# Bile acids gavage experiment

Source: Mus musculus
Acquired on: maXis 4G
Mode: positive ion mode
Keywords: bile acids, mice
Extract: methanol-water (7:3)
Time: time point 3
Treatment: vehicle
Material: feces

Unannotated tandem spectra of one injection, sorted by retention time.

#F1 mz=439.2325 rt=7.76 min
│ m/z (Th) │ I(rel) │
│ 337.2036 │ 1.00 │
│ 355.2192 │ 0.16 │
│ 319.1938 │ 0.15 │
│ 338.2047 │ 0.14 │
│ 360.2169 │ 0.05 │
│ 321.1974 │ 0.04 │
│ 203.1770 │ 0.04 │
│ 159.1181 │ 0.04 │
│ 222.0780 │ 0.04 │
│ 123.0525 │ 0.04 │

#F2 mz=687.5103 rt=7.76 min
│ m/z (Th) │ I(rel) │
│ 333.2379 │ 1.00 │
│ 377.2622 │ 0.40 │
│ 334.2427 │ 0.21 │
│ 378.2722 │ 0.07 │
│ 331.2170 │ 0.03 │
│ 379.2690 │ 0.03 │

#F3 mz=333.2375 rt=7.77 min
│ m/z (Th) │ I(rel) │
│ 91.0594 │ 1.00 │
│ 240.2701 │ 0.87 │
│ 241.2699 │ 0.13 │
│ 92.0605 │ 0.08 │
│ 240.2416 │ 0.08 │
│ 242.2752 │ 0.07 │

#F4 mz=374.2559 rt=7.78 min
│ m/z (Th) │ I(rel) │
│ 337.2034 │ 1.00 │
│ 149.0148 │ 0.42 │
│ 263.2372 │ 0.38 │
│ 167.0246 │ 0.31 │
│ 163.1513 │ 0.19 │
│ 319.1957 │ 0.16 │
│ 131.0053 │ 0.16 │
│ 109.1041 │ 0.14 │
│ 223.0505 │ 0.14 │
│ 123.1188 │ 0.12 │

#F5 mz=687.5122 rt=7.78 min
│ m/z (Th) │ I(rel) │
│ 333.2377 │ 1.00 │
│ 377.2630 │ 0.35 │
│ 334.2412 │ 0.20 │
│ 378.2704 │ 0.06 │
│ 199.0983 │ 0.03 │
│ 145.1097 │ 0.03 │
│ 89.0645 │ 0.03 │
│ 335.2397 │ 0.02 │
│ 263.2077 │ 0.02 │
│ 329.2095 │ 0.02 │

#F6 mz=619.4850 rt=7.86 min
│ m/z (Th) │ I(rel) │
│ 333.2387 │ 1.00 │
│ 148.0035 │ 0.21 │
│ 309.2385 │ 0.20 │
│ 540.0038 │ 0.19 │
│ 502.2565 │ 0.16 │
│ 335.2539 │ 0.13 │
│ 334.2506 │ 0.12 │
│ 558.0143 │ 0.11 │
│ 395.2541 │ 0.10 │
│ 125.1020 │ 0.09 │

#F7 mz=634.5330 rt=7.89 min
│ m/z (Th) │ I(rel) │
│ 348.2851 │ 1.00 │
│ 349.2883 │ 0.30 │
│ 309.2337 │ 0.10 │
│ 311.2577 │ 0.09 │
│ 311.1352 │ 0.08 │
│ 307.2221 │ 0.06 │
│ 235.1247 │ 0.05 │
│ 189.1677 │ 0.04 │
│ 309.1654 │ 0.03 │
│ 306.1850 │ 0.03 │

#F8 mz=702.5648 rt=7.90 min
│ m/z (Th) │ I(rel) │
│ 348.2863 │ 1.00 │
│ 349.2897 │ 0.28 │
│ 377.2647 │ 0.25 │
│ 378.2645 │ 0.12 │
│ 133.0945 │ 0.10 │
│ 309.2414 │ 0.09 │
│ 147.1055 │ 0.07 │
│ 279.2356 │ 0.07 │
│ 87.0678 │ 0.07 │
│ 331.1829 │ 0.07 │

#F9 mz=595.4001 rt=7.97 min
│ m/z (Th) │ I(rel) │
│ 317.1797 │ 1.00 │
│ 335.1863 │ 0.99 │
│ 336.1887 │ 0.27 │
│ 318.1790 │ 0.21 │
│ 317.1425 │ 0.16 │
│ 593.3432 │ 0.08 │
│ 193.0794 │ 0.08 │
│ 336.1185 │ 0.07 │
│ 463.2739 │ 0.07 │
│ 467.2713 │ 0.06 │

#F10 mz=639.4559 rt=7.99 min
│ m/z (Th) │ I(rel) │
│ 331.2237 │ 1.00 │
│ 332.2228 │ 0.18 │
│ 191.1289 │ 0.12 │
│ 279.2288 │ 0.10 │
│ 325.1960 │ 0.09 │
│ 109.1045 │ 0.08 │
│ 329.1770 │ 0.08 │
│ 113.1011 │ 0.07 │
│ 542.2607 │ 0.07 │
│ 119.0872 │ 0.07 │

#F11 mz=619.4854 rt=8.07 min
│ m/z (Th) │ I(rel) │
│ 307.2241 │ 1.00 │
│ 335.2545 │ 0.32 │
│ 331.2151 │ 0.14 │
│ 332.2265 │ 0.11 │
│ 311.2184 │ 0.09 │
│ 540.0093 │ 0.08 │
│ 133.0864 │ 0.08 │
│ 333.2477 │ 0.08 │
│ 309.2238 │ 0.07 │
│ 308.2349 │ 0.06 │

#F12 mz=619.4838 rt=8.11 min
│ m/z (Th) │ I(rel) │
│ 307.2204 │ 1.00 │
│ 540.0085 │ 0.93 │
│ 335.2490 │ 0.56 │
│ 148.0059 │ 0.40 │
│ 558.0139 │ 0.38 │
│ 151.0847 │ 0.32 │
│ 325.1492 │ 0.30 │
│ 484.2451 │ 0.29 │
│ 525.3596 │ 0.27 │
│ 502.2580 │ 0.27 │

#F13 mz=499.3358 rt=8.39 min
│ m/z (Th) │ I(rel) │
│ 499.3398 │ 1.00 │
│ 497.3418 │ 0.10 │
│ 103.0570 │ 0.08 │
│ 177.0891 │ 0.07 │
│ 211.1417 │ 0.06 │
│ 157.0700 │ 0.06 │
│ 263.1291 │ 0.06 │
│ 403.3149 │ 0.06 │
│ 209.1278 │ 0.06 │
│ 325.1675 │ 0.06 │

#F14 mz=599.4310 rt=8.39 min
│ m/z (Th) │ I(rel) │
│ 337.2027 │ 1.00 │
│ 319.1953 │ 0.15 │
│ 338.2037 │ 0.13 │
│ 355.2172 │ 0.11 │
│ 356.2167 │ 0.05 │
│ 121.1062 │ 0.05 │
│ 365.1933 │ 0.04 │
│ 321.0835 │ 0.03 │
│ 356.1873 │ 0.03 │
│ 325.1966 │ 0.03 │

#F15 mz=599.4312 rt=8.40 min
│ m/z (Th) │ I(rel) │
│ 337.2041 │ 1.00 │
│ 319.1904 │ 0.23 │
│ 355.2161 │ 0.21 │
│ 338.2061 │ 0.17 │
│ 325.2093 │ 0.08 │
│ 360.2215 │ 0.06 │
│ 135.1218 │ 0.06 │
│ 356.2183 │ 0.06 │
│ 295.1046 │ 0.05 │
│ 462.2582 │ 0.05 │

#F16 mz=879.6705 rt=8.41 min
│ m/z (Th) │ I(rel) │
│ 337.2004 │ 1.00 │
│ 191.1310 │ 0.24 │
│ 355.2133 │ 0.23 │
│ 599.4208 │ 0.23 │
│ 320.1948 │ 0.19 │
│ 319.1910 │ 0.17 │
│ 338.2106 │ 0.14 │
│ 189.1478 │ 0.13 │
│ 103.0783 │ 0.11 │
│ 205.1399 │ 0.10 │

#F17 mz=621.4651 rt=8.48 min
│ m/z (Th) │ I(rel) │
│ 621.4648 │ 1.00 │
│ 337.2327 │ 0.48 │
│ 307.2223 │ 0.15 │
│ 338.2322 │ 0.11 │
│ 540.0108 │ 0.07 │
│ 305.1276 │ 0.05 │
│ 619.4241 │ 0.05 │
│ 307.1437 │ 0.05 │
│ 308.2196 │ 0.04 │
│ 558.0222 │ 0.04 │

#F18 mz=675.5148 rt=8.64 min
│ m/z (Th) │ I(rel) │
│ 335.2542 │ 1.00 │
│ 363.2511 │ 0.64 │
│ 336.2568 │ 0.21 │
│ 103.0844 │ 0.06 │
│ 213.1170 │ 0.06 │
│ 143.1093 │ 0.05 │
│ 364.2579 │ 0.05 │
│ 363.1803 │ 0.05 │
│ 177.1135 │ 0.05 │
│ 333.2361 │ 0.04 │

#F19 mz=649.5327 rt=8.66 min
│ m/z (Th) │ I(rel) │
│ 335.2535 │ 1.00 │
│ 337.2716 │ 0.46 │
│ 336.2551 │ 0.26 │
│ 338.2733 │ 0.11 │
│ 133.0877 │ 0.09 │
│ 339.2838 │ 0.07 │
│ 337.2214 │ 0.07 │
│ 526.2513 │ 0.07 │
│ 221.1201 │ 0.06 │
│ 123.0417 │ 0.06 │

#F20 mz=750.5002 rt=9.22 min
│ m/z (Th) │ I(rel) │
│ 133.0895 │ 1.00 │
│ 191.1262 │ 0.67 │
│ 177.1149 │ 0.55 │
│ 103.0788 │ 0.52 │
│ 205.1490 │ 0.41 │
│ 147.1026 │ 0.39 │
│ 89.0652 │ 0.37 │
│ 235.1515 │ 0.33 │
│ 213.1122 │ 0.28 │
│ 101.0624 │ 0.27 │

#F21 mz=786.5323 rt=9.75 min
│ m/z (Th) │ I(rel) │
│ 133.0884 │ 1.00 │
│ 215.1482 │ 0.56 │
│ 191.1310 │ 0.54 │
│ 186.1236 │ 0.50 │
│ 147.1036 │ 0.49 │
│ 89.0650 │ 0.45 │
│ 208.1315 │ 0.41 │
│ 201.1287 │ 0.37 │
│ 205.1478 │ 0.37 │
│ 103.0793 │ 0.36 │

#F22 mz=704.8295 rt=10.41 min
│ m/z (Th) │ I(rel) │
│ 226.9523 │ 1.00 │
│ 362.9259 │ 0.85 │
│ 430.9095 │ 0.66 │
│ 294.9371 │ 0.28 │
│ 233.1721 │ 0.17 │
│ 389.2492 │ 0.14 │
│ 133.0924 │ 0.14 │
│ 409.2711 │ 0.11 │
│ 702.5208 │ 0.10 │
│ 175.1342 │ 0.10 │

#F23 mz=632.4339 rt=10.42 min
│ m/z (Th) │ I(rel) │
│ 226.9525 │ 1.00 │
│ 362.9251 │ 0.36 │
│ 430.9175 │ 0.15 │
│ 294.9393 │ 0.15 │
│ 158.9689 │ 0.10 │
│ 151.1465 │ 0.08 │
│ 216.1530 │ 0.08 │
│ 194.1238 │ 0.07 │
│ 157.1252 │ 0.07 │
│ 591.4753 │ 0.07 │

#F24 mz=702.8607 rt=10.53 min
│ m/z (Th) │ I(rel) │
│ 226.9523 │ 1.00 │
│ 362.9266 │ 0.25 │
│ 447.2853 │ 0.13 │
│ 117.0969 │ 0.09 │
│ 115.1140 │ 0.09 │
│ 251.1273 │ 0.08 │
│ 158.9707 │ 0.07 │
│ 266.1057 │ 0.07 │
│ 298.0183 │ 0.06 │
│ 679.4513 │ 0.06 │

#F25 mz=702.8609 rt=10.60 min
│ m/z (Th) │ I(rel) │
│ 226.9523 │ 1.00 │
│ 227.9540 │ 0.16 │
│ 158.9678 │ 0.14 │
│ 389.2507 │ 0.11 │
│ 362.9237 │ 0.11 │
│ 447.2981 │ 0.10 │
│ 430.9183 │ 0.10 │
│ 505.3266 │ 0.08 │
│ 621.4230 │ 0.07 │
│ 448.2902 │ 0.07 │

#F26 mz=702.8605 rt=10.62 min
│ m/z (Th) │ I(rel) │
│ 226.9519 │ 1.00 │
│ 362.9246 │ 0.17 │
│ 447.2865 │ 0.13 │
│ 430.9081 │ 0.11 │
│ 294.9418 │ 0.10 │
│ 117.0945 │ 0.09 │
│ 409.2685 │ 0.08 │
│ 679.4615 │ 0.08 │
│ 158.9686 │ 0.08 │
│ 175.1357 │ 0.07 │

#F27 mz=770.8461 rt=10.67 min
│ m/z (Th) │ I(rel) │
│ 226.9531 │ 1.00 │
│ 362.9230 │ 0.31 │
│ 135.0045 │ 0.14 │
│ 430.9047 │ 0.13 │
│ 158.9704 │ 0.11 │
│ 430.8737 │ 0.09 │
│ 207.1011 │ 0.08 │
│ 117.0953 │ 0.07 │
│ 577.3782 │ 0.06 │
│ 254.2152 │ 0.06 │

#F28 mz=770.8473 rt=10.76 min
│ m/z (Th) │ I(rel) │
│ 226.9523 │ 1.00 │
│ 362.9293 │ 0.34 │
│ 430.9207 │ 0.27 │
│ 158.9668 │ 0.17 │
│ 294.9331 │ 0.16 │
│ 135.0081 │ 0.12 │
│ 227.9552 │ 0.11 │
│ 431.9142 │ 0.10 │
│ 519.3232 │ 0.07 │
│ 642.8171 │ 0.07 │

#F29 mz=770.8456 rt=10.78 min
│ m/z (Th) │ I(rel) │
│ 226.9507 │ 1.00 │
│ 362.9229 │ 0.16 │
│ 430.9152 │ 0.15 │
│ 158.9671 │ 0.13 │
│ 207.0966 │ 0.09 │
│ 294.9361 │ 0.08 │
│ 159.1440 │ 0.08 │
│ 199.0983 │ 0.07 │
│ 90.9831 │ 0.07 │
│ 307.1181 │ 0.07 │

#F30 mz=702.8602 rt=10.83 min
│ m/z (Th) │ I(rel) │
│ 226.9535 │ 1.00 │
│ 362.9257 │ 0.18 │
│ 158.9673 │ 0.17 │
│ 389.2475 │ 0.08 │
│ 175.1323 │ 0.08 │
│ 313.1975 │ 0.08 │
│ 273.1893 │ 0.07 │
│ 497.3614 │ 0.07 │
│ 177.1132 │ 0.07 │
│ 385.2577 │ 0.07 │

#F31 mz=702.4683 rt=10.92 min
│ m/z (Th) │ I(rel) │
│ 362.9233 │ 1.00 │
│ 226.9519 │ 1.00 │
│ 430.9076 │ 0.79 │
│ 294.9417 │ 0.25 │
│ 447.2929 │ 0.19 │
│ 273.1883 │ 0.12 │
│ 313.7028 │ 0.12 │
│ 159.1353 │ 0.10 │
│ 297.0045 │ 0.10 │
│ 699.4904 │ 0.09 │

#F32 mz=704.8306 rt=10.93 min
│ m/z (Th) │ I(rel) │
│ 226.9506 │ 1.00 │
│ 362.9232 │ 0.71 │
│ 430.9096 │ 0.50 │
│ 294.9373 │ 0.21 │
│ 498.8939 │ 0.11 │
│ 244.1633 │ 0.09 │
│ 467.3018 │ 0.09 │
│ 431.9155 │ 0.09 │
│ 270.9762 │ 0.08 │
│ 186.1236 │ 0.08 │

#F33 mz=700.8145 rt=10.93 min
│ m/z (Th) │ I(rel) │
│ 226.9524 │ 1.00 │
│ 430.9099 │ 0.54 │
│ 362.9243 │ 0.52 │
│ 294.9339 │ 0.24 │
│ 117.0915 │ 0.11 │
│ 239.1460 │ 0.09 │
│ 99.0873 │ 0.08 │
│ 564.3682 │ 0.08 │
│ 566.8814 │ 0.08 │
│ 697.3997 │ 0.08 │

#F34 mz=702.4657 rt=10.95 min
│ m/z (Th) │ I(rel) │
│ 226.9520 │ 1.00 │
│ 362.9235 │ 0.58 │
│ 430.9097 │ 0.55 │
│ 429.2757 │ 0.11 │
│ 498.9091 │ 0.10 │
│ 294.9396 │ 0.10 │
│ 133.0912 │ 0.09 │
│ 115.0777 │ 0.08 │
│ 431.2674 │ 0.07 │
│ 379.2410 │ 0.07 │

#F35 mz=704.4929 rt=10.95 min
│ m/z (Th) │ I(rel) │
│ 226.9511 │ 1.00 │
│ 430.9127 │ 0.47 │
│ 362.9232 │ 0.45 │
│ 158.9682 │ 0.10 │
│ 294.9375 │ 0.08 │
│ 273.1898 │ 0.07 │
│ 227.9494 │ 0.06 │
│ 389.2447 │ 0.06 │
│ 270.9723 │ 0.05 │
│ 400.2083 │ 0.05 │

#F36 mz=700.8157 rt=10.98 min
│ m/z (Th) │ I(rel) │
│ 362.9236 │ 1.00 │
│ 226.9512 │ 0.91 │
│ 430.9121 │ 0.36 │
│ 294.9380 │ 0.24 │
│ 186.1256 │ 0.11 │
│ 197.1030 │ 0.09 │
│ 270.9861 │ 0.09 │
│ 157.1254 │ 0.09 │
│ 257.1385 │ 0.09 │
│ 274.1646 │ 0.08 │

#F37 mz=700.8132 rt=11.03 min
│ m/z (Th) │ I(rel) │
│ 226.9518 │ 1.00 │
│ 362.9231 │ 0.66 │
│ 430.9156 │ 0.48 │
│ 294.9390 │ 0.24 │
│ 447.2918 │ 0.11 │
│ 389.2423 │ 0.08 │
│ 445.2777 │ 0.08 │
│ 343.2274 │ 0.07 │
│ 312.2577 │ 0.07 │
│ 319.1746 │ 0.07 │

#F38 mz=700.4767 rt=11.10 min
│ m/z (Th) │ I(rel) │
│ 226.9520 │ 1.00 │
│ 362.9219 │ 0.80 │
│ 430.9063 │ 0.67 │
│ 255.1566 │ 0.17 │
│ 117.0972 │ 0.13 │
│ 213.1058 │ 0.10 │
│ 158.9636 │ 0.09 │
│ 391.2316 │ 0.09 │
│ 563.3678 │ 0.08 │
│ 697.3521 │ 0.08 │

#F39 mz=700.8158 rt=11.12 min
│ m/z (Th) │ I(rel) │
│ 226.9524 │ 1.00 │
│ 362.9250 │ 0.72 │
│ 430.9125 │ 0.59 │
│ 294.9359 │ 0.18 │
│ 158.9653 │ 0.15 │
│ 186.1242 │ 0.14 │
│ 498.9015 │ 0.10 │
│ 270.9756 │ 0.09 │
│ 432.9090 │ 0.07 │
│ 619.4238 │ 0.07 │

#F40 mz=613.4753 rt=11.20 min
│ m/z (Th) │ I(rel) │
│ 613.4781 │ 1.00 │
│ 135.0074 │ 0.06 │
│ 275.0911 │ 0.06 │
│ 270.9786 │ 0.05 │
│ 610.0887 │ 0.04 │
│ 269.9940 │ 0.04 │
│ 333.2304 │ 0.03 │
│ 342.9908 │ 0.03 │
│ 137.0604 │ 0.03 │
│ 200.9641 │ 0.03 │

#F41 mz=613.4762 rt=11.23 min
│ m/z (Th) │ I(rel) │
│ 613.4751 │ 1.00 │
│ 270.9754 │ 0.15 │
│ 193.0805 │ 0.07 │
│ 251.1220 │ 0.06 │
│ 283.2650 │ 0.04 │
│ 181.0847 │ 0.04 │
│ 135.0040 │ 0.04 │
│ 218.0723 │ 0.03 │
│ 134.0191 │ 0.03 │
│ 610.0681 │ 0.03 │

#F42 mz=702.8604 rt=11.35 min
│ m/z (Th) │ I(rel) │
│ 226.9510 │ 1.00 │
│ 158.9657 │ 0.12 │
│ 430.9174 │ 0.11 │
│ 362.9176 │ 0.08 │
│ 569.3805 │ 0.06 │
│ 90.9833 │ 0.05 │
│ 193.0845 │ 0.05 │
│ 180.0738 │ 0.05 │
│ 181.1243 │ 0.04 │
│ 303.1945 │ 0.04 │

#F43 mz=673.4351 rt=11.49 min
│ m/z (Th) │ I(rel) │
│ 605.4526 │ 1.00 │
│ 606.4585 │ 0.51 │
│ 137.0606 │ 0.19 │
│ 226.9505 │ 0.13 │
│ 135.0043 │ 0.10 │
│ 607.4689 │ 0.10 │
│ 205.0444 │ 0.10 │
│ 605.3784 │ 0.09 │
│ 670.5737 │ 0.08 │
│ 378.9521 │ 0.08 │

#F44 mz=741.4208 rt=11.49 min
│ m/z (Th) │ I(rel) │
│ 605.4526 │ 1.00 │
│ 606.4489 │ 0.24 │
│ 607.4503 │ 0.11 │
│ 336.9315 │ 0.09 │
│ 226.9547 │ 0.08 │
│ 281.1395 │ 0.07 │
│ 605.3261 │ 0.06 │
│ 369.2267 │ 0.05 │
│ 326.1694 │ 0.05 │
│ 135.0087 │ 0.05 │

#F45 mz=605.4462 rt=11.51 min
│ m/z (Th) │ I(rel) │
│ 605.4503 │ 1.00 │
│ 200.9540 │ 0.11 │
│ 175.0376 │ 0.09 │
│ 237.1110 │ 0.08 │
│ 333.1604 │ 0.08 │
│ 316.2384 │ 0.07 │
│ 110.0362 │ 0.06 │
│ 352.9274 │ 0.06 │
│ 191.0314 │ 0.06 │
│ 310.1275 │ 0.06 │

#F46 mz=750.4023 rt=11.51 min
│ m/z (Th) │ I(rel) │
│ 709.3813 │ 1.00 │
│ 711.3826 │ 0.43 │
│ 710.3893 │ 0.40 │
│ 712.3827 │ 0.15 │
│ 226.9505 │ 0.13 │
│ 270.9888 │ 0.07 │
│ 295.1467 │ 0.05 │
│ 549.2651 │ 0.05 │
│ 177.1076 │ 0.04 │
│ 375.2158 │ 0.04 │

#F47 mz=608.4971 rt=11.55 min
│ m/z (Th) │ I(rel) │
│ 608.5016 │ 1.00 │
│ 200.9523 │ 0.13 │
│ 605.4503 │ 0.12 │
│ 606.4591 │ 0.10 │
│ 328.2634 │ 0.10 │
│ 135.0096 │ 0.10 │
│ 235.1345 │ 0.05 │
│ 283.2609 │ 0.05 │
│ 226.9527 │ 0.05 │
│ 158.9668 │ 0.05 │

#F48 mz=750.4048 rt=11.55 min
│ m/z (Th) │ I(rel) │
│ 709.3849 │ 1.00 │
│ 710.3860 │ 0.60 │
│ 711.3801 │ 0.42 │
│ 712.3837 │ 0.26 │
│ 226.9545 │ 0.14 │
│ 617.5139 │ 0.12 │
│ 709.3174 │ 0.10 │
│ 158.9668 │ 0.09 │
│ 176.0691 │ 0.08 │
│ 270.9738 │ 0.07 │

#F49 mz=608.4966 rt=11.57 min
│ m/z (Th) │ I(rel) │
│ 608.4996 │ 1.00 │
│ 135.0071 │ 0.18 │
│ 306.2815 │ 0.12 │
│ 328.2611 │ 0.08 │
│ 200.9552 │ 0.07 │
│ 283.2685 │ 0.05 │
│ 270.9769 │ 0.05 │
│ 303.2323 │ 0.04 │
│ 605.4562 │ 0.03 │
│ 311.2911 │ 0.03 │

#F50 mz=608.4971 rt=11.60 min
│ m/z (Th) │ I(rel) │
│ 608.4986 │ 1.00 │
│ 135.0051 │ 0.14 │
│ 200.9544 │ 0.09 │
│ 270.9755 │ 0.08 │
│ 328.2670 │ 0.08 │
│ 605.4459 │ 0.05 │
│ 132.9903 │ 0.04 │
│ 306.2772 │ 0.04 │
│ 202.9945 │ 0.04 │
│ 226.9533 │ 0.04 │

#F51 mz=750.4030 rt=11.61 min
│ m/z (Th) │ I(rel) │
│ 709.3847 │ 1.00 │
│ 710.3860 │ 0.45 │
│ 711.3777 │ 0.43 │
│ 270.9775 │ 0.33 │
│ 226.9471 │ 0.28 │
│ 712.3937 │ 0.15 │
│ 123.0417 │ 0.09 │
│ 409.1602 │ 0.07 │
│ 151.0890 │ 0.07 │
│ 255.1137 │ 0.07 │

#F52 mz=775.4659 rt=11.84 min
│ m/z (Th) │ I(rel) │
│ 639.4955 │ 1.00 │
│ 640.4944 │ 0.38 │
│ 226.9496 │ 0.24 │
│ 641.4969 │ 0.18 │
│ 509.1985 │ 0.10 │
│ 227.9536 │ 0.10 │
│ 203.1624 │ 0.09 │
│ 482.3058 │ 0.08 │
│ 90.9819 │ 0.08 │
│ 369.1889 │ 0.08 │

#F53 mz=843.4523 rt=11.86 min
│ m/z (Th) │ I(rel) │
│ 226.9527 │ 1.00 │
│ 158.9662 │ 0.48 │
│ 90.9802 │ 0.19 │
│ 362.9279 │ 0.13 │
│ 270.9766 │ 0.08 │
│ 841.7106 │ 0.07 │
│ 133.0840 │ 0.06 │
│ 434.0017 │ 0.06 │
│ 208.1577 │ 0.06 │
│ 239.1217 │ 0.06 │

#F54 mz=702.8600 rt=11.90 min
│ m/z (Th) │ I(rel) │
│ 226.9503 │ 1.00 │
│ 362.9323 │ 0.15 │
│ 158.9659 │ 0.11 │
│ 193.0869 │ 0.07 │
│ 253.1020 │ 0.07 │
│ 213.1153 │ 0.07 │
│ 430.9081 │ 0.07 │
│ 227.9553 │ 0.05 │
│ 333.1905 │ 0.05 │
│ 296.9928 │ 0.04 │

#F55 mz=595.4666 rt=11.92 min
│ m/z (Th) │ I(rel) │
│ 595.4682 │ 1.00 │
│ 251.1278 │ 0.08 │
│ 193.0784 │ 0.07 │
│ 221.1201 │ 0.07 │
│ 324.1452 │ 0.06 │
│ 310.3083 │ 0.05 │
│ 181.0853 │ 0.04 │
│ 137.0612 │ 0.04 │
│ 229.0510 │ 0.04 │
│ 310.1204 │ 0.04 │

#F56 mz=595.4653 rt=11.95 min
│ m/z (Th) │ I(rel) │
│ 595.4679 │ 1.00 │
│ 191.0314 │ 0.07 │
│ 237.1079 │ 0.07 │
│ 195.0989 │ 0.06 │
│ 279.1234 │ 0.06 │
│ 321.1349 │ 0.06 │
│ 197.0869 │ 0.05 │
│ 311.1431 │ 0.05 │
│ 209.0811 │ 0.05 │
│ 417.2391 │ 0.05 │

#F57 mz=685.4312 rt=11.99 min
│ m/z (Th) │ I(rel) │
│ 685.4333 │ 1.00 │

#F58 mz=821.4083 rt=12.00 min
│ m/z (Th) │ I(rel) │
│ 685.4353 │ 1.00 │
│ 686.4381 │ 0.36 │
│ 226.9538 │ 0.16 │
│ 687.4368 │ 0.16 │
│ 479.2130 │ 0.07 │
│ 684.6105 │ 0.06 │
│ 474.9318 │ 0.05 │
│ 362.9135 │ 0.05 │
│ 687.4968 │ 0.05 │
│ 257.1354 │ 0.05 │

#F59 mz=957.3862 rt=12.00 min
│ m/z (Th) │ I(rel) │
│ 226.9518 │ 1.00 │
│ 295.1500 │ 0.98 │
│ 293.1340 │ 0.34 │
│ 294.9334 │ 0.23 │
│ 296.1537 │ 0.21 │
│ 685.4354 │ 0.17 │
│ 295.1119 │ 0.15 │
│ 297.1618 │ 0.14 │
│ 158.9693 │ 0.14 │
│ 293.1691 │ 0.11 │

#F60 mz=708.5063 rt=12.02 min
│ m/z (Th) │ I(rel) │
│ 551.3267 │ 1.00 │
│ 663.4489 │ 0.56 │
│ 607.3917 │ 0.52 │
│ 664.4556 │ 0.43 │
│ 495.2605 │ 0.38 │
│ 608.3899 │ 0.34 │
│ 552.3298 │ 0.28 │
│ 496.2598 │ 0.26 │
│ 158.9655 │ 0.10 │
│ 553.3318 │ 0.09 │

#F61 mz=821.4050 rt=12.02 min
│ m/z (Th) │ I(rel) │
│ 685.4332 │ 1.00 │
│ 686.4454 │ 0.35 │
│ 226.9487 │ 0.11 │
│ 158.9668 │ 0.07 │
│ 158.1567 │ 0.07 │
│ 687.4385 │ 0.06 │
│ 362.9249 │ 0.05 │
│ 302.2061 │ 0.05 │
│ 685.3518 │ 0.04 │
│ 131.1072 │ 0.04 │

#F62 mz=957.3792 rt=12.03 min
│ m/z (Th) │ I(rel) │
│ 226.9534 │ 1.00 │
│ 295.1504 │ 0.76 │
│ 293.1347 │ 0.31 │
│ 294.9355 │ 0.22 │
│ 685.4246 │ 0.15 │
│ 296.1522 │ 0.13 │
│ 686.4328 │ 0.12 │
│ 297.1649 │ 0.12 │
│ 237.1101 │ 0.11 │
│ 297.1304 │ 0.09 │

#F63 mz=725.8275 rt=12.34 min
│ m/z (Th) │ I(rel) │
│ 685.4332 │ 1.00 │
│ 686.4432 │ 0.39 │
│ 687.4475 │ 0.10 │
│ 437.1962 │ 0.05 │
│ 685.3589 │ 0.05 │
│ 455.2242 │ 0.05 │
│ 181.0833 │ 0.05 │
│ 410.2264 │ 0.05 │
│ 351.1794 │ 0.05 │
│ 295.1547 │ 0.05 │

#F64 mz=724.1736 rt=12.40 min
│ m/z (Th) │ I(rel) │
│ 685.4370 │ 1.00 │
│ 686.4416 │ 0.16 │
│ 175.1399 │ 0.10 │
│ 380.9531 │ 0.06 │
│ 635.8906 │ 0.05 │
│ 389.2540 │ 0.05 │
│ 253.1089 │ 0.05 │
│ 342.2221 │ 0.05 │
│ 295.1514 │ 0.05 │
│ 393.1813 │ 0.05 │

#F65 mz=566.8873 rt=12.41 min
│ m/z (Th) │ I(rel) │
│ 226.9522 │ 1.00 │
│ 158.9663 │ 0.91 │
│ 90.9806 │ 0.25 │
│ 181.0828 │ 0.11 │
│ 295.1432 │ 0.11 │
│ 227.9572 │ 0.10 │
│ 162.0552 │ 0.10 │
│ 135.0082 │ 0.09 │
│ 237.1096 │ 0.09 │
│ 197.0776 │ 0.08 │

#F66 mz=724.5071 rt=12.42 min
│ m/z (Th) │ I(rel) │
│ 685.4363 │ 1.00 │
│ 686.4443 │ 0.37 │
│ 270.9719 │ 0.12 │
│ 226.9483 │ 0.09 │
│ 687.4482 │ 0.08 │
│ 323.1441 │ 0.07 │
│ 367.1664 │ 0.07 │
│ 455.1297 │ 0.07 │
│ 686.3874 │ 0.07 │
│ 315.0070 │ 0.06 │

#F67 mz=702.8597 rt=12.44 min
│ m/z (Th) │ I(rel) │
│ 226.9539 │ 1.00 │
│ 158.9662 │ 0.18 │
│ 362.9310 │ 0.15 │
│ 430.9095 │ 0.12 │
│ 162.0502 │ 0.07 │
│ 434.9472 │ 0.05 │
│ 323.1014 │ 0.05 │
│ 273.1529 │ 0.05 │
│ 283.1075 │ 0.04 │
│ 305.2505 │ 0.04 │

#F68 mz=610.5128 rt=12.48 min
│ m/z (Th) │ I(rel) │
│ 610.5137 │ 1.00 │
│ 135.0061 │ 0.28 │
│ 200.9548 │ 0.27 │
│ 270.9744 │ 0.17 │
│ 303.2229 │ 0.14 │
│ 226.9536 │ 0.11 │
│ 195.1017 │ 0.11 │
│ 306.2823 │ 0.11 │
│ 607.4225 │ 0.09 │
│ 137.0576 │ 0.09 │

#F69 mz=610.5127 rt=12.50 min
│ m/z (Th) │ I(rel) │
│ 610.5159 │ 1.00 │
│ 135.0065 │ 0.49 │
│ 200.9518 │ 0.15 │
│ 270.9782 │ 0.14 │
│ 158.9663 │ 0.11 │
│ 306.2729 │ 0.11 │
│ 202.9868 │ 0.10 │
│ 323.1428 │ 0.09 │
│ 283.2535 │ 0.08 │
│ 608.4833 │ 0.07 │

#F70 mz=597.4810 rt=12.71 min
│ m/z (Th) │ I(rel) │
│ 597.4839 │ 1.00 │
│ 226.9493 │ 0.09 │
│ 295.1542 │ 0.06 │
│ 237.1105 │ 0.05 │
│ 176.0616 │ 0.04 │
│ 158.9659 │ 0.04 │
│ 217.0482 │ 0.04 │
│ 391.1312 │ 0.03 │
│ 325.2238 │ 0.03 │
│ 483.2658 │ 0.03 │

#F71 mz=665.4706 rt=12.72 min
│ m/z (Th) │ I(rel) │
│ 597.4838 │ 1.00 │
│ 598.4882 │ 0.38 │
│ 226.9533 │ 0.30 │
│ 153.0614 │ 0.13 │
│ 323.1365 │ 0.12 │
│ 90.9825 │ 0.10 │
│ 332.0491 │ 0.08 │
│ 380.2458 │ 0.08 │
│ 371.2377 │ 0.08 │
│ 158.9673 │ 0.08 │

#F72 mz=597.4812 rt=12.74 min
│ m/z (Th) │ I(rel) │
│ 597.4860 │ 1.00 │
│ 237.1141 │ 0.08 │
│ 226.9519 │ 0.05 │
│ 349.2027 │ 0.04 │
│ 235.1321 │ 0.04 │
│ 123.0447 │ 0.04 │
│ 191.0351 │ 0.04 │
│ 195.1006 │ 0.03 │
│ 158.9721 │ 0.03 │
│ 311.1754 │ 0.03 │

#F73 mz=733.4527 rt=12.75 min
│ m/z (Th) │ I(rel) │
│ 597.4825 │ 1.00 │
│ 598.4912 │ 0.28 │
│ 226.9481 │ 0.15 │
│ 158.9655 │ 0.14 │
│ 599.5112 │ 0.09 │
│ 281.1083 │ 0.09 │
│ 377.2308 │ 0.09 │
│ 163.0634 │ 0.07 │
│ 731.5263 │ 0.07 │
│ 355.1082 │ 0.07 │

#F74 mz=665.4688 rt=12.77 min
│ m/z (Th) │ I(rel) │
│ 597.4846 │ 1.00 │
│ 598.4852 │ 0.32 │
│ 599.4812 │ 0.10 │
│ 226.9498 │ 0.07 │
│ 267.1229 │ 0.03 │
│ 663.3883 │ 0.03 │
│ 311.2956 │ 0.02 │
│ 397.1787 │ 0.02 │
│ 197.0759 │ 0.02 │
│ 395.1752 │ 0.02 │

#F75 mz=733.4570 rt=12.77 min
│ m/z (Th) │ I(rel) │
│ 597.4825 │ 1.00 │
│ 598.4932 │ 0.47 │
│ 226.9518 │ 0.12 │
│ 599.4887 │ 0.11 │
│ 158.9568 │ 0.07 │
│ 419.1996 │ 0.06 │
│ 179.1048 │ 0.06 │
│ 461.1805 │ 0.06 │
│ 162.0340 │ 0.06 │
│ 187.0424 │ 0.06 │

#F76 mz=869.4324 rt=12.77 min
│ m/z (Th) │ I(rel) │
│ 226.9524 │ 1.00 │
│ 158.9660 │ 0.16 │
│ 597.4838 │ 0.15 │
│ 294.9350 │ 0.05 │
│ 165.0531 │ 0.04 │
│ 598.4737 │ 0.03 │
│ 186.1302 │ 0.03 │
│ 293.1379 │ 0.03 │
│ 297.1654 │ 0.03 │
│ 599.4825 │ 0.03 │

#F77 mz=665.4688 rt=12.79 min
│ m/z (Th) │ I(rel) │
│ 597.4827 │ 1.00 │
│ 598.4904 │ 0.38 │
│ 599.4948 │ 0.13 │
│ 563.3773 │ 0.05 │
│ 253.1397 │ 0.05 │
│ 226.9474 │ 0.05 │
│ 598.3810 │ 0.04 │
│ 600.4976 │ 0.04 │
│ 244.0243 │ 0.04 │
│ 217.1075 │ 0.04 │

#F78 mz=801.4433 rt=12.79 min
│ m/z (Th) │ I(rel) │
│ 226.9512 │ 1.00 │
│ 158.9643 │ 0.88 │
│ 90.9815 │ 0.25 │
│ 200.1038 │ 0.09 │
│ 227.9519 │ 0.09 │
│ 597.4620 │ 0.07 │
│ 353.1668 │ 0.06 │
│ 612.8900 │ 0.06 │
│ 357.2744 │ 0.06 │
│ 596.3478 │ 0.05 │

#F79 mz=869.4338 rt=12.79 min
│ m/z (Th) │ I(rel) │
│ 226.9527 │ 1.00 │
│ 158.9659 │ 0.12 │
│ 597.4827 │ 0.12 │
│ 294.9367 │ 0.07 │
│ 598.4954 │ 0.06 │
│ 227.9571 │ 0.05 │
│ 251.1309 │ 0.05 │
│ 293.0881 │ 0.03 │
│ 293.1377 │ 0.03 │
│ 599.4931 │ 0.02 │

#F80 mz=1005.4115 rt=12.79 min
│ m/z (Th) │ I(rel) │
│ 226.9520 │ 1.00 │
│ 362.9263 │ 0.64 │
│ 294.9382 │ 0.11 │
│ 363.9322 │ 0.10 │
│ 430.9125 │ 0.10 │
│ 227.9507 │ 0.08 │
│ 312.0422 │ 0.07 │
│ 362.8813 │ 0.06 │
│ 193.1328 │ 0.06 │
│ 429.1023 │ 0.06 │

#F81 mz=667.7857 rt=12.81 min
│ m/z (Th) │ I(rel) │
│ 597.4841 │ 1.00 │
│ 598.4850 │ 0.64 │
│ 226.9514 │ 0.25 │
│ 311.2920 │ 0.11 │
│ 667.7953 │ 0.10 │
│ 599.4854 │ 0.09 │
│ 371.2397 │ 0.06 │
│ 600.4899 │ 0.06 │
│ 380.2379 │ 0.05 │
│ 230.9886 │ 0.05 │

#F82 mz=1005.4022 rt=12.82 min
│ m/z (Th) │ I(rel) │
│ 226.9518 │ 1.00 │
│ 362.9262 │ 0.35 │
│ 430.9151 │ 0.20 │
│ 294.9410 │ 0.11 │
│ 227.9583 │ 0.07 │
│ 363.9332 │ 0.06 │
│ 158.9643 │ 0.05 │
│ 723.2205 │ 0.04 │
│ 349.0654 │ 0.04 │
│ 488.9977 │ 0.04 │

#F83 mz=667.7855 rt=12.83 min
│ m/z (Th) │ I(rel) │
│ 597.4804 │ 1.00 │
│ 598.4861 │ 0.55 │
│ 226.9527 │ 0.22 │
│ 599.4901 │ 0.18 │
│ 325.1571 │ 0.09 │
│ 117.0962 │ 0.08 │
│ 447.2905 │ 0.08 │
│ 389.2549 │ 0.08 │
│ 238.1136 │ 0.08 │
│ 158.9637 │ 0.07 │

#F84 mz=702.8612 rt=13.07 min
│ m/z (Th) │ I(rel) │
│ 226.9507 │ 1.00 │
│ 362.9234 │ 0.18 │
│ 158.9648 │ 0.14 │
│ 90.9813 │ 0.13 │
│ 277.1875 │ 0.07 │
│ 305.0986 │ 0.06 │
│ 176.0582 │ 0.06 │
│ 109.1075 │ 0.05 │
│ 512.3675 │ 0.05 │
│ 291.2068 │ 0.05 │

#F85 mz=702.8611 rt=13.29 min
│ m/z (Th) │ I(rel) │
│ 226.9514 │ 1.00 │
│ 362.9249 │ 0.19 │
│ 158.9651 │ 0.15 │
│ 430.9163 │ 0.09 │
│ 294.9373 │ 0.08 │
│ 227.9539 │ 0.05 │
│ 363.9302 │ 0.03 │

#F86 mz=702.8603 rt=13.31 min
│ m/z (Th) │ I(rel) │
│ 226.9524 │ 1.00 │
│ 158.9645 │ 0.16 │
│ 362.9253 │ 0.14 │
│ 430.9137 │ 0.07 │
│ 294.9392 │ 0.04 │
│ 227.9564 │ 0.03 │
│ 200.9508 │ 0.03 │
│ 228.9588 │ 0.02 │
